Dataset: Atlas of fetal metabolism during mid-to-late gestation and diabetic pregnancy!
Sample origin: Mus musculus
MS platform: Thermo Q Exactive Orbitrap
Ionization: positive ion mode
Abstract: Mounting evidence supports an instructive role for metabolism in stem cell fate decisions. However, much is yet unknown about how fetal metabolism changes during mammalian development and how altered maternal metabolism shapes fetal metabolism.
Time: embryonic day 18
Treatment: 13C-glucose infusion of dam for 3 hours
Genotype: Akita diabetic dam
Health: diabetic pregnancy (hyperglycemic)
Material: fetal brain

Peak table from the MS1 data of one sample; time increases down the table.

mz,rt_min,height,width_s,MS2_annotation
150.0670,8.03,6.2e6,24,
151.0703,8.03,1.4e6,24,
185.0705,8.03,1.1e6,24,
76.0399,8.03,9.9e5,24,
395.1603,8.03,7.7e5,31,
152.0737,8.03,3.9e5,21,
184.0998,8.09,3.6e6,15,
184.0482,8.09,2.2e6,12,
184.1418,8.09,1.4e6,15,
162.0760,8.09,8.0e5,12,
427.1053,8.09,4.7e5,21,
359.1681,8.09,4.3e5,15,
399.1436,8.14,4.6e6,25,S-adenosyl-L-methionine; C15H22N6O5S [M+H]+
184.0430,8.14,1.3e6,15,
206.0550,8.14,5.9e5,28,
381.1024,8.14,3.7e5,15,
176.0553,8.19,1.9e7,19,
176.1028,8.19,7.8e6,22,
118.0612,8.19,2.9e6,19,C3H8N3O2+
158.0446,8.19,2.4e6,19,
159.0762,8.19,1.1e6,22,C6H11N2O3+
184.1044,8.19,8.0e5,28,
184.1078,8.19,4.9e5,28,
134.0447,8.24,6.1e6,22,C4H7NO4 [M+H]+
198.0369,8.24,3.5e5,19,
184.0523,8.24,2.5e5,30,
262.0501,8.29,2.8e6,43,
511.0956,8.29,3.7e5,16,
245.1126,8.29,2.6e5,22,
489.1137,8.35,1.1e7,19,Citicoline; C14H26N4O11P2 [M+H]+
245.0606,8.35,2.2e6,19,
173.0209,8.35,1.1e6,19,
245.5624,8.35,3.2e5,19,
378.0704,8.35,2.9e5,19,
176.0307,8.35,2.6e5,22,
325.0424,8.50,4.3e5,19,
428.0359,8.55,6.3e6,19,
192.0322,8.55,2.2e6,22,
608.0877,8.55,1.5e6,19,
212.0431,8.55,8.3e5,16,
231.0972,8.55,7.7e5,19,
625.1142,8.55,6.0e5,19,
204.0864,8.55,4.3e5,19,
239.1386,8.55,3.5e5,488,C12H19N2O3+
126.1026,8.61,1.3e6,25,C6H12N3+
195.0424,8.61,4.2e5,22,
191.0660,8.61,2.7e5,19,
569.0548,8.66,4.3e5,16,
156.0766,8.77,4.6e6,101,histidine; C6H9N3O2 [M+H]+
400.1446,8.77,3.2e5,32,
164.0081,8.77,2.7e5,38,
325.0917,8.77,2.7e5,22,
142.0263,8.82,1.9e7,28,
283.0449,8.82,3.3e6,25,C4H17N2O8P2+
424.0636,8.82,1.5e6,22,
565.0826,8.82,6.5e5,16,
143.0296,8.82,4.4e5,25,
706.1014,8.82,2.9e5,12,
141.9807,8.87,2.4e5,31,
353.1133,8.92,9.4e5,25,
234.0766,8.92,3.5e5,19,
223.0743,8.97,1.1e6,19,
268.1021,8.97,5.6e5,15,C9H18NO8+
338.0755,8.97,3.4e5,19,
219.0262,9.03,4.2e5,22,
203.0523,9.08,6.9e6,19,
244.0788,9.08,1.8e6,22,
171.1126,9.08,1.4e6,78,C8H15N2O2+
383.1151,9.08,1.0e6,19,
120.0656,9.08,5.2e5,34,
324.0584,9.08,2.6e5,25,
212.0947,9.13,2.0e7,162,C7H18NO4S+
198.0970,9.13,4.2e6,19,
194.0844,9.13,4.1e5,344,C7H16NO3S+
279.0470,9.13,3.5e5,12,
402.0552,9.13,3.0e5,19,
447.0666,9.18,1.4e6,18,
243.0260,9.23,3.3e5,22,
278.0630,9.23,3.3e5,25,
131.1179,9.23,2.5e5,22,
261.0365,9.28,6.4e5,19,
273.0363,9.28,3.7e5,16,
104.1073,9.34,2.1e6,9,
205.1545,9.34,6.3e5,22,C9H21N2O3+
337.1709,9.39,6.1e5,19,
309.1648,9.39,3.9e5,23,
291.1292,9.44,3.3e5,16,
584.0875,9.44,2.7e5,16,
104.1073,9.55,1.8e7,16,
508.0021,9.55,3.3e6,20,
105.1106,9.55,9.9e5,23,
570.9977,9.55,5.9e5,23,
422.0350,9.55,4.8e5,23,
427.0942,9.61,7.7e5,20,
364.0643,9.61,4.0e5,20,
242.6415,9.61,3.3e5,20,
529.9684,9.61,2.9e5,23,
104.0793,9.61,2.6e5,23,
175.1439,9.66,1.8e6,23,C8H19N2O2+
710.0768,9.66,2.5e5,52,
261.0365,9.72,5.8e5,19,
243.0260,9.72,2.9e5,16,
225.0155,9.72,2.8e5,19,
278.0630,9.77,1.1e6,19,
243.0737,9.77,5.1e5,32,
366.1499,9.82,2.3e6,16,
709.9337,9.82,2.5e5,52,
305.0972,9.88,1.6e7,19,
631.1694,9.88,2.6e6,16,C22H32N4NaO16+
148.0603,9.88,1.3e6,19,C5H9NO4 [M+H]+
408.1605,9.88,1.1e6,22,C15H26N3O10+
350.1551,9.88,9.4e5,22,
609.1874,9.88,6.0e5,13,
626.2140,9.88,2.7e5,13,
327.0792,9.93,1.6e6,23,C11H16N2NaO8+
343.0531,9.93,3.6e5,26,
203.1502,9.99,1.9e6,26,C8H19N4O2+
613.1582,10.20,7.2e6,17,
307.0828,10.20,3.0e6,17,
635.1406,10.26,6.2e5,20,
100.1125,10.31,2.6e5,33,
263.0869,10.37,3.0e5,16,
103.0870,10.37,2.6e5,24,
112.0872,10.43,2.8e5,65,C5H9N3 [M+H]+
444.0308,10.66,6.1e5,21,
502.0015,10.66,3.0e5,24,
189.1596,10.71,5.0e6,21,C9H21N2O2+
210.0608,10.71,3.0e5,17,
215.0159,10.77,5.9e5,17,
191.1388,10.88,4.3e5,21,
133.0971,11.05,6.3e6,24,
116.0708,11.05,1.4e6,28,C5H9NO2 [M+H]+
115.0868,11.05,5.2e5,24,
134.1004,11.05,4.8e5,21,
189.1345,11.29,4.2e5,28,Targinine; C7H16N4O2 [M+H]+
161.1283,11.41,2.5e6,24,N-Methyllysine; C7H16N2O2 [M+H]+
251.1597,11.88,6.7e5,27,C10H23N2O5+
137.0709,11.93,4.7e5,27,
234.0767,11.93,3.5e5,422,
147.1315,11.99,3.8e5,23,
246.1809,12.04,2.8e6,23,C11H24N3O3+
147.0925,12.04,5.1e5,10,
147.0647,12.04,4.2e5,13,
147.1333,12.04,3.8e5,20,
147.1063,12.04,3.3e5,23,
147.1126,12.09,4.7e7,26,
130.0863,12.09,3.0e6,26,C6H12NO2+
358.1999,12.09,2.4e6,23,
293.2177,12.09,2.2e6,20,
169.0945,12.09,1.8e6,20,
315.1996,12.09,3.8e5,20,
191.0764,12.09,3.5e5,23,
147.0659,12.15,4.8e5,19,
148.1097,12.15,3.8e5,26,
147.1072,12.15,3.2e5,29,
191.1024,12.15,2.6e5,29,
147.1587,12.26,3.3e5,16,
468.1817,12.36,4.4e6,16,
789.2508,12.36,2.5e5,16,
322.0762,12.41,1.4e7,19,C11H16NO10+
344.0582,12.41,2.1e6,19,C11H15NNaO10+
665.1276,12.41,1.4e6,16,
104.0709,12.41,7.1e5,22,
660.1720,12.41,6.6e5,16,C22H34N3O20+
304.0658,12.41,5.2e5,19,
425.1394,12.41,4.9e5,13,
360.0320,12.41,4.7e5,16,
555.1459,12.41,3.3e5,19,
339.1027,12.41,2.8e5,16,
175.1788,12.58,3.1e5,20,
175.1187,12.63,4.1e7,27,
176.1163,12.63,5.8e5,27,
386.2059,12.63,3.5e5,20,
175.0569,12.69,4.5e5,20,
175.0933,12.69,2.6e5,33,
197.1007,12.74,3.9e5,27,Arginine; C6H14N4O2 [M+Na]+
189.1344,13.08,3.2e6,28,Homoarginine; C7H16N4O2 [M+H]+
104.0710,13.79,6.4e5,90,
104.0709,13.97,5.1e5,142,
168.9458,16.39,7.8e5,17,
318.8993,16.50,2.6e5,31,
274.9096,16.56,2.9e5,27,
234.9174,16.62,5.0e5,31,
296.9175,16.62,3.0e5,31,
128.9534,16.67,2.4e6,24,
168.9458,16.67,1.3e6,21,
184.9197,16.79,6.1e5,17,
144.9272,16.84,2.7e6,21,
94.9299,16.90,8.8e5,10,
78.9562,16.90,6.7e5,34,
200.8936,16.90,5.5e5,21,
160.9011,17.02,3.4e6,27,
216.8675,17.02,5.0e5,27,
260.8571,17.02,2.8e5,27,
176.8751,17.07,4.8e6,24,
250.0505,17.07,1.2e6,55,C7H17KNO4S+
138.9193,17.07,6.8e5,24,
276.8310,17.07,4.2e5,20,
96.9281,17.07,4.1e5,24,
298.8128,17.07,2.6e5,24,
338.8312,17.13,2.6e5,20,
276.1953,22.91,7.7e5,26,C17H26NO2+
214.0903,22.91,4.2e5,325,
234.0767,22.96,4.0e5,44,
228.1955,22.96,2.5e5,27,C13H26NO2+
202.1799,23.19,4.8e5,45,
274.2733,23.19,3.3e5,21,
171.1489,24.39,2.8e5,537,
171.1487,24.87,2.9e5,68,
171.1488,26.42,3.0e5,36,
